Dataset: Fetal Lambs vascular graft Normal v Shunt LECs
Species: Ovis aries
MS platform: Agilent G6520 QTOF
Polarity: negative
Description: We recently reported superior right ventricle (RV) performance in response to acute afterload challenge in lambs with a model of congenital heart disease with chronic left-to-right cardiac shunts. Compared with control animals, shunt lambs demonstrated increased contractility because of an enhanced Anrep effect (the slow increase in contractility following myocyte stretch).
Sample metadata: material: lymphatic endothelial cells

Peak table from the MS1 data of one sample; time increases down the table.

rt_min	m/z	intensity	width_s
7.60	556.758	1.5e3	57
7.62	984.994	2.5e3	194
7.62	1083.251	1.7e3	20
7.62	1113.244	1.7e3	7
7.62	218.924	1.4e3	56
7.64	968.816	1.6e3	106
7.65	881.443	2.9e3	10
7.65	848.394	1.7e3	41
7.67	1142.318	1.7e3	6
7.69	283.264	4.1e3	200
7.69	883.445	3.1e3	33
7.69	278.946	1.4e3	17
7.69	732.626	1.4e3	46
7.70	1087.544	1.7e3	56
7.70	1106.862	1.5e3	23
7.70	176.826	1.4e3	77
7.70	434.860	1.4e3	13
7.72	908.353	3.7e3	119
7.74	194.878	1.9e3	75
7.74	649.611	1.6e3	10
7.74	280.237	1.5e3	54
7.79	883.372	5.2e3	11
7.79	1114.209	3.1e3	140
7.79	305.217	2.1e3	86
7.79	1054.262	1.6e3	11
7.79	820.443	1.5e3	7
7.79	887.354	1.4e3	27
7.80	1055.241	2.7e3	7
7.80	906.490	2.2e3	25
7.80	1113.232	2.1e3	84
7.80	592.565	1.5e3	123
7.84	450.664	2.0e3	159
7.84	311.169	2.0e3	96
7.85	1172.175	1.7e3	38
7.87	174.828	4.9e3	212
7.87	706.488	2.6e3	117
7.87	192.883	1.6e3	15
7.89	1112.246	1.6e3	28
7.89	672.511	1.4e3	17
7.90	1143.185	3.0e3	14
